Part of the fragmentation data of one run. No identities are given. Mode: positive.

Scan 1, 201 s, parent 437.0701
275.019=100
277.015=81
259.995=25
276.022=22
278.021=16
85.027=14
270.098=13
350.877=13
159.058=12
301.166=12
140.069=12
168.072=11
224.086=11
228.094=11
234.008=11
254.146=11
260.993=11
203.051=11
227.887=11
176.074=10
220.028=10
138.967=10

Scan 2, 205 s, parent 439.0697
275.018=100
277.016=99
278.021=23
109.030=17
276.020=11
259.995=11
164.989=10
264.983=10
174.091=9
156.118=8
315.084=8
239.117=8
184.077=8
323.223=8
186.165=8
298.863=8
213.107=8
188.084=7
240.733=7
298.172=7
270.955=7
340.881=7

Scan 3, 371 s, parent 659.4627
325.214=100
326.217=55
357.243=47
358.252=26
483.742=18
215.181=18
400.168=18
394.084=16
125.094=16
276.179=16
540.958=16
134.085=16
438.654=16
436.682=15
226.928=14
267.207=14
299.096=14
422.154=14
138.906=14
263.081=14
338.102=14
292.821=13

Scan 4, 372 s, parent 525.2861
525.286=100
507.271=21
435.254=17
496.273=14
495.267=12
492.252=10
437.228=9
476.715=9
285.247=8
357.244=8
221.147=7
479.671=7
204.035=7
423.213=7
495.344=6
327.126=6
438.254=6
150.058=6
463.283=6
194.920=6
234.887=6
466.248=6

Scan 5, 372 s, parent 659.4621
325.212=100
357.239=88
326.217=35
358.242=35
325.259=9
359.249=7
327.223=7
355.186=6
213.109=6
282.280=6
257.229=6
267.123=6
288.942=6
251.157=6
415.219=6
622.063=6
268.224=6
178.879=5
215.995=5
352.752=5
440.241=5
657.400=5

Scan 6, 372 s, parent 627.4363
325.212=100
326.219=28
357.237=23
291.192=15
203.102=13
250.077=12
583.282=12
255.107=11
429.769=10
327.239=10
304.011=10
479.127=10
369.802=10
379.242=10
175.107=9
318.001=9
234.080=9
309.058=9
181.081=9
315.225=9
405.254=9
119.082=8

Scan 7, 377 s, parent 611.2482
552.232=100
611.248=88
567.269=45
568.259=42
539.258=33
553.239=29
565.243=23
566.233=20
284.834=17
549.246=16
524.242=15
554.241=15
449.233=15
569.272=15
422.199=14
459.853=14
507.218=14
269.128=13
297.118=13
296.903=13
480.229=12
550.099=12

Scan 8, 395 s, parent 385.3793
324.326=100
325.331=49
326.329=16
259.181=13
188.160=11
221.067=11
316.815=11
117.075=11
223.949=11
96.092=11
178.116=11
272.832=11
295.056=11
326.763=10
267.224=10
145.062=10
148.082=10
137.127=10
145.103=10
289.175=9
324.038=9
331.209=9

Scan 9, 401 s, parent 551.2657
551.263=100
522.254=14
521.252=11
523.268=9
419.211=9
433.210=8
169.042=7
451.244=6
335.066=6
265.164=6
491.264=6
493.275=6
444.195=6
495.216=6
477.230=6
164.934=6
197.079=6
447.211=5
204.914=5
283.176=5
494.258=5
521.355=5

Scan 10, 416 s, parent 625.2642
553.277=100
554.279=60
581.282=55
466.235=47
566.252=46
625.265=46
552.273=44
451.215=40
523.240=30
582.279=29
551.269=26
503.253=25
493.260=22
504.246=20
400.208=19
555.282=18
325.213=18
549.249=18
452.215=18
553.359=17
475.249=17
522.265=16

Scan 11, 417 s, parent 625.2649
553.277=100
554.282=30
566.248=29
625.268=24
552.272=24
479.239=19
549.245=17
581.274=16
563.266=13
537.245=13
550.252=13
521.248=12
477.261=11
582.287=11
538.259=10
567.261=10
492.236=10
465.227=10
523.259=10
505.254=9
476.216=9
504.249=9

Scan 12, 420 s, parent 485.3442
485.345=100
260.161=8
396.301=6
417.795=6
322.255=6
266.815=6
98.072=6
359.252=5
142.033=5
133.086=5
188.095=5
112.120=5
325.199=5
404.175=5
390.175=5
405.404=5
202.205=4
333.148=4
405.283=4
257.166=4
460.216=4
125.098=4

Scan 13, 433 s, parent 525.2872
525.284=100
423.218=33
126.031=28
438.243=28
437.239=27
256.815=22
424.222=21
510.259=19
300.159=14
284.181=13
424.273=13
249.142=13
207.099=12
410.248=12
349.854=12
104.059=12
111.141=12
138.032=12
278.121=11
161.135=11
235.119=11
200.122=11

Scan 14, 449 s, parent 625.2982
625.305=100
565.282=28
552.271=22
553.268=21
607.271=18
480.248=17
374.300=16
554.288=16
481.267=14
215.125=13
494.248=12
453.211=12
543.656=12
613.240=11
127.042=11
335.197=11
449.280=11
533.260=11
566.284=11
436.209=11
531.365=11
547.245=11

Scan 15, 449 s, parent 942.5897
520.508=100
521.515=48
264.267=28
502.510=21
762.513=16
434.714=15
259.091=15
261.034=14
503.500=14
764.558=13
414.248=13
328.765=13
542.350=13
385.876=13
662.717=12
521.332=12
599.160=12
339.154=12
602.478=11
142.899=11
243.213=11
433.332=11

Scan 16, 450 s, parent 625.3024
625.299=100
552.271=42
565.280=31
553.273=23
593.274=14
623.400=14
551.262=11
481.264=10
537.247=9
465.230=8
129.069=8
377.248=8
523.613=8
517.222=7
324.761=7
231.064=7
581.285=7
277.972=7
383.357=7
421.856=7
541.646=7
183.112=7

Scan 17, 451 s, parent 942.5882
520.506=100
521.510=27
424.678=26
217.913=20
247.236=15
265.261=15
739.460=15
606.749=14
769.588=14
522.245=14
573.453=14
121.102=14
301.096=14
488.932=14
762.540=14
290.173=14
222.873=13
243.172=13
656.198=13
878.697=13
190.022=13
623.363=13

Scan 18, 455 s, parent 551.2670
551.268=100
533.253=20
544.612=17
346.963=16
392.743=16
446.238=16
138.909=16
216.039=15
384.249=15
341.240=15
464.216=15
385.177=15
510.272=15
164.927=14
338.111=14
421.187=14
251.097=14
460.242=14
505.286=13
209.052=13
477.215=13
376.954=12

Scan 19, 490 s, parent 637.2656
550.254=100
551.255=42
637.267=27
519.266=17
580.256=17
151.144=14
295.159=14
533.254=14
609.266=14
187.147=13
254.824=13
493.231=13
325.267=13
502.232=13
194.845=13
315.218=13
485.199=12
147.049=12
161.072=12
311.189=12
386.176=12
595.278=12

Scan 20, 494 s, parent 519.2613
519.260=100
311.141=9
472.398=9
193.103=8
274.852=7
307.113=7
307.205=7
215.128=7
467.370=7
487.237=7
509.836=7
245.136=7
517.265=7
183.061=7
151.009=7
396.313=7
495.278=6
251.050=6
222.880=6
237.104=6
375.231=6
164.922=6

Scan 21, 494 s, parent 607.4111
607.412=100
515.370=10
516.339=7
463.206=6
468.296=6
377.242=6
558.843=5
492.292=5
194.102=5
92.055=5
109.078=5
246.157=5
363.173=5
299.223=5
254.048=5
337.107=5
445.387=5
95.083=5
337.173=5
521.310=5
339.934=4
429.307=4

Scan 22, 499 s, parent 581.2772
581.275=100
537.283=38
563.261=18
564.274=17
538.283=17
552.272=15
535.271=15
536.268=13
553.275=13
477.219=13
554.282=12
147.078=11
421.205=11
135.079=10
133.099=9
451.212=8
509.293=7
551.244=7
579.238=7
565.288=7
465.239=7
508.278=7

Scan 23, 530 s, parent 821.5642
477.237=100
475.240=63
478.241=26
476.242=22
395.312=14
184.071=10
396.317=9
367.319=9
479.247=4
228.088=4
423.331=4
239.196=4
452.855=4
137.094=4
490.841=4
381.297=4
140.066=4
333.056=4
346.215=4
360.843=3
341.335=3
395.358=3

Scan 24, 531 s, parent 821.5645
477.236=100
475.241=97
476.239=40
478.238=36
395.314=25
184.070=16
475.305=10
396.321=10
479.240=10
367.318=8
476.286=8
447.881=7
299.295=5
477.333=5
438.969=5
185.083=5
257.053=5
475.426=5
258.014=5
353.207=5
199.930=5
369.186=5

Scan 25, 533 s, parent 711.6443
367.319=100
368.319=19
477.232=17
639.282=16
654.299=16
307.121=14
519.268=13
709.413=13
123.114=12
438.216=12
379.211=12
274.759=12
121.104=12
343.185=12
540.277=12
215.107=11
196.864=11
394.300=11
445.209=11
346.266=11
438.507=11
476.242=11

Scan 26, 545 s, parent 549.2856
549.285=100
522.294=17
448.212=10
195.147=10
521.288=10
185.048=10
237.128=9
299.993=9
138.904=8
253.199=8
367.192=8
383.341=8
135.074=8
146.055=8
315.188=8
93.070=8
304.327=8
321.128=8
174.135=8
395.865=8
463.263=8
111.047=7

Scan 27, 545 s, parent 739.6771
381.334=100
382.339=33
367.783=29
364.822=24
413.255=23
362.822=21
256.820=20
370.728=20
365.783=18
422.782=15
549.499=14
366.810=14
199.178=13
383.335=12
316.777=12
319.957=12
434.110=12
239.162=12
423.740=11
312.781=11
417.829=11
371.778=10

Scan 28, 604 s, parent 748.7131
372.736=100
430.692=87
427.737=56
425.739=52
432.690=50
374.737=49
428.706=32
486.659=26
256.822=26
367.775=23
376.731=22
370.741=22
369.780=19
423.751=18
424.776=17
254.816=17
483.699=17
538.717=17
242.061=16
378.724=16
204.066=16
177.110=15

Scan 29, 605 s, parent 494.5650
494.568=100
270.313=7
104.006=6
271.314=5
231.091=5
141.087=5
437.293=5
168.098=4
224.032=4
220.969=4
184.889=4
194.082=4
367.185=4
91.049=4
99.039=3
168.067=3
324.189=3
196.861=3
243.287=3
277.929=3
291.930=3
142.085=3

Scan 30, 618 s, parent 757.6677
490.654=100
434.686=82
488.660=64
432.697=50
372.739=36
430.699=34
544.617=25
486.654=24
428.694=23
374.734=21
546.617=20
316.769=20
548.617=19
312.779=17
497.360=17
120.903=16
268.242=16
381.745=15
180.043=15
276.890=15
314.811=15
703.640=14

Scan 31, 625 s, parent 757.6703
490.653=100
488.654=90
432.696=39
434.695=36
548.610=31
486.655=30
487.700=30
254.824=30
430.699=30
546.613=30
436.693=22
312.781=22
370.739=20
372.743=19
316.777=17
428.697=17
546.674=17
256.823=17
438.691=17
374.735=16
388.712=16
467.314=14

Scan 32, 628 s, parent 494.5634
494.568=100
270.312=11
318.044=8
410.111=8
119.086=8
258.813=7
212.205=7
353.188=7
198.858=7
123.078=7
316.160=7
195.033=6
149.020=6
246.990=6
257.114=6
442.207=6
169.037=6
242.844=6
363.165=6
397.790=6
308.293=5
140.902=5

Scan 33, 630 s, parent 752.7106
432.693=100
430.694=81
488.658=74
434.688=50
256.818=41
374.737=39
485.694=38
486.659=33
490.659=24
376.729=22
487.691=21
428.700=20
372.738=20
483.702=18
436.682=18
312.789=15
482.741=14
431.729=14
427.738=14
511.567=13
481.696=13
233.028=13

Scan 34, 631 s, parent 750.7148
430.696=100
432.696=68
372.737=64
429.738=55
428.701=42
374.735=41
434.689=38
486.660=35
254.822=33
376.730=31
488.662=29
483.698=26
371.780=26
482.739=22
425.739=21
316.787=20
427.744=20
434.723=20
198.862=17
478.752=17
375.994=16
370.744=16

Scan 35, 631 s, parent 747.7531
430.698=100
376.732=62
425.744=59
370.743=58
372.741=58
374.737=54
432.694=46
427.743=40
371.777=39
429.734=38
423.745=38
196.865=30
428.699=29
422.784=29
481.700=25
256.819=24
316.782=23
258.821=23
200.859=22
484.740=21
486.661=20
369.781=20

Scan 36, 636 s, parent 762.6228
548.612=100
546.616=61
550.606=49
604.571=40
606.571=32
545.651=31
552.602=19
544.620=19
608.572=18
254.820=18
543.652=17
547.641=15
233.148=14
324.038=14
486.237=13
507.290=13
499.657=13
551.635=13
615.305=13
736.490=13
256.839=12
486.667=12

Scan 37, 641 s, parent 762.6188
548.613=100
490.653=68
434.697=61
256.818=61
546.612=58
550.606=55
492.650=49
430.699=45
372.733=36
604.574=32
370.743=30
374.733=29
316.778=28
438.686=27
494.689=27
488.654=25
198.861=25
436.692=24
258.815=24
432.697=23
362.828=23
587.553=22

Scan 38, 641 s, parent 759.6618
490.652=100
546.614=76
548.614=56
374.736=45
488.657=43
434.688=41
544.615=40
372.737=34
254.827=33
430.694=33
147.012=29
486.650=28
432.689=27
370.743=27
587.549=26
436.689=25
428.697=19
388.713=18
256.820=18
258.812=18
168.139=17
376.734=15

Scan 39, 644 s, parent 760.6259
490.653=100
546.614=75
430.695=70
548.610=68
488.655=65
434.688=60
256.819=50
254.824=49
258.816=46
432.694=44
376.731=36
428.700=35
372.743=34
140.902=32
436.685=30
550.606=30
314.781=28
385.759=28
492.702=25
544.619=21
198.859=21
587.554=21

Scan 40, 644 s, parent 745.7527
372.735=100
370.742=75
369.777=61
367.783=53
429.738=46
374.736=43
428.701=41
480.738=38
478.739=33
316.773=33
424.787=32
427.737=31
376.725=29
254.824=25
425.743=23
312.779=22
430.701=22
371.779=22
256.820=21
423.751=20
477.785=20
198.859=19

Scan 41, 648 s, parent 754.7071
488.653=100
430.697=86
432.694=64
434.690=63
490.651=50
486.657=32
374.734=28
256.820=26
428.699=24
546.631=22
485.688=20
436.682=18
487.690=17
372.734=16
370.738=16
540.700=15
196.859=14
483.694=14
376.734=13
429.729=12
254.820=12
481.704=11

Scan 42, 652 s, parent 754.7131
432.692=100
430.696=79
488.657=71
490.654=57
434.689=56
374.734=38
431.728=25
256.819=24
489.689=20
492.651=19
429.739=19
378.731=18
752.603=17
370.741=17
376.740=16
536.709=15
372.733=14
544.617=13
752.647=13
485.699=13
487.693=11
436.689=11

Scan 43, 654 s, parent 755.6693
488.658=100
434.690=72
490.651=68
432.693=66
256.818=42
436.685=38
430.697=34
254.825=32
376.727=27
752.589=27
486.656=26
196.867=19
546.616=16
427.743=16
483.691=16
374.733=14
485.698=14
277.191=14
474.350=13
263.136=12
433.727=12
487.700=12

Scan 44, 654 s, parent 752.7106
430.699=100
432.696=67
488.652=54
487.696=53
372.739=41
486.664=34
256.818=33
427.738=31
428.706=30
490.652=27
429.741=25
434.693=25
370.737=23
316.778=19
376.735=19
374.738=17
540.691=17
492.650=16
489.685=16
431.731=13
483.706=13
189.123=13

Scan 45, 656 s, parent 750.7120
430.699=100
432.695=83
434.690=47
486.661=43
370.734=40
372.741=39
488.656=39
428.705=39
427.740=34
374.736=33
429.730=25
256.821=25
254.821=24
376.733=24
260.807=21
487.695=20
485.700=18
490.659=18
483.698=17
431.728=16
481.716=16
425.743=16

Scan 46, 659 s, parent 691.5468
691.548=100
309.272=14
637.266=14
492.653=12
198.186=11
687.887=11
519.261=11
116.854=10
228.202=10
688.430=10
255.126=10
191.067=10
442.316=10
371.999=10
478.661=10
254.819=9
376.730=9
168.043=9
246.038=9
622.955=9
124.086=9
434.048=9

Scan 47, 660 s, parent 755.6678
488.655=100
432.693=76
490.653=58
486.658=48
492.652=38
430.697=34
434.689=30
372.737=26
254.824=25
376.735=23
256.814=17
487.695=16
370.736=13
483.702=12
485.709=12
427.741=11
196.863=11
318.779=11
436.757=11
489.686=10
546.620=10
384.716=10

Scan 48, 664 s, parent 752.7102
430.699=100
432.694=84
488.657=81
434.692=63
374.737=37
486.658=29
428.697=28
376.739=26
254.824=23
256.818=23
485.700=22
372.739=22
429.739=19
370.737=18
436.678=17
378.730=17
482.737=16
427.740=15
431.734=15
631.084=14
94.066=11
748.526=11

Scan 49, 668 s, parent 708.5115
663.452=100
551.328=95
607.393=87
496.271=80
608.392=51
664.463=49
552.330=39
495.268=34
497.276=24
609.400=20
470.263=19
314.779=15
443.236=15
486.330=15
593.094=15
553.337=14
440.210=14
338.119=14
251.038=14
495.411=13
363.162=13
592.048=13

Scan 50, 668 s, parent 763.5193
101.071=100
546.610=48
548.610=46
99.091=40
550.609=39
490.656=39
604.575=38
314.783=31
492.652=31
430.698=26
256.822=26
117.089=23
606.581=18
102.075=17
374.735=17
436.684=16
370.735=16
434.684=16
372.734=15
388.718=15
158.920=13
200.859=13

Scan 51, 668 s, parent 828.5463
166.098=100
162.101=16
167.099=15
165.112=14
164.117=12
124.086=11
148.085=10
164.080=9
163.097=9
686.436=7
150.073=4
168.106=4
127.071=4
149.071=4
118.022=4
256.825=4
444.808=4
162.990=4
138.001=4
145.930=4
392.177=4
258.820=4

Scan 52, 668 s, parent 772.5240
110.070=100
258.817=55
374.741=43
314.777=37
254.827=37
546.614=34
111.091=32
606.563=32
608.567=30
108.080=29
111.051=29
430.697=28
425.750=28
686.420=27
550.594=25
552.596=25
548.608=25
370.739=23
316.778=23
486.669=22
113.072=22
372.737=21

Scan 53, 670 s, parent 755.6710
488.658=100
432.694=76
430.696=74
490.654=52
434.692=41
436.684=26
428.699=25
486.655=22
487.696=22
538.697=21
486.691=17
258.815=17
546.612=17
372.737=16
429.738=16
316.778=16
374.732=14
254.823=13
256.818=13
106.088=13
198.857=12
483.701=12

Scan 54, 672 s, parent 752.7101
430.698=100
488.655=92
432.696=92
428.699=79
434.690=67
486.656=54
429.739=43
374.739=42
538.688=41
483.700=41
485.700=39
376.730=35
372.739=35
256.816=34
487.694=29
489.692=25
254.826=24
221.171=19
370.746=19
297.129=19
427.742=17
699.480=16

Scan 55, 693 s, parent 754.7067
432.694=100
488.659=89
490.655=80
486.665=76
430.699=69
434.691=51
254.822=48
485.699=41
546.612=36
487.691=36
374.736=35
544.614=34
370.741=26
372.742=26
428.693=26
436.689=23
492.651=23
256.823=20
699.595=20
429.733=19
314.785=18
483.695=17

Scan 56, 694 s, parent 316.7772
198.860=100
80.947=48
256.122=48
278.141=42
95.081=41
237.107=41
260.119=41
296.054=41
172.090=37
169.808=37
202.058=37
286.117=37
175.063=36
203.071=35
138.906=34
258.134=34
275.195=34
229.119=33
129.053=32
272.173=31
190.093=31
200.862=31

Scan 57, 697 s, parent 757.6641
490.654=100
488.656=92
432.692=72
434.691=70
256.818=66
492.651=59
546.613=53
486.661=39
372.738=35
258.817=31
430.695=29
541.664=27
544.708=27
388.715=26
548.617=24
436.691=23
254.826=21
487.697=20
438.690=20
370.737=19
428.698=19
314.778=18

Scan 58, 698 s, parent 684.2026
359.030=100
429.088=66
239.094=64
355.070=63
356.072=38
299.062=35
225.044=30
341.018=29
149.044=29
430.089=28
295.103=28
221.088=28
240.095=26
418.996=25
360.030=24
285.008=22
223.060=21
267.000=21
167.053=20
551.322=20
355.113=19
373.074=17

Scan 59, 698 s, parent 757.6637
488.655=100
490.653=92
430.698=48
432.691=40
256.821=28
486.657=27
434.695=24
428.698=23
254.818=21
374.738=20
548.606=19
372.737=19
198.864=17
432.745=16
546.618=15
193.009=14
550.609=14
544.622=14
370.747=13
492.432=13
374.788=13
436.681=13

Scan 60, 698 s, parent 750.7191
430.699=100
428.701=65
374.731=64
432.696=58
483.701=51
372.735=46
488.656=46
376.735=34
486.660=34
254.818=31
256.821=30
427.739=29
429.740=28
434.690=25
370.742=17
314.778=17
371.781=17
287.049=16
239.162=16
249.116=15
126.134=15
485.705=15

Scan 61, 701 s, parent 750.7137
432.691=100
430.695=100
428.701=73
374.734=62
488.653=45
434.696=43
372.739=39
425.736=37
487.692=32
485.701=32
314.774=26
429.739=23
427.739=21
483.703=20
376.732=18
486.657=17
256.818=15
688.201=15
369.790=15
478.740=14
175.158=14
510.654=13

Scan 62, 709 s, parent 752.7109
430.696=100
432.695=62
488.654=52
486.659=36
428.701=35
434.690=35
485.689=27
376.733=26
374.732=24
258.816=24
256.818=21
372.738=21
427.737=21
429.736=21
544.610=19
483.694=19
492.660=17
510.564=16
254.828=16
478.741=16
378.798=15
175.136=15

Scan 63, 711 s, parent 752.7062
432.691=100
430.697=75
488.651=73
486.656=53
434.689=41
428.698=37
374.735=30
254.827=27
490.656=25
372.739=22
376.725=20
256.820=17
485.700=17
198.861=17
544.604=16
482.745=15
483.701=15
429.728=14
370.741=14
543.662=12
349.262=12
292.307=12

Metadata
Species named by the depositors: Porites
Mass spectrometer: maXis
Method: maXis QTOF
Study: Coral Interface Metabolomics
Keywords: Coral
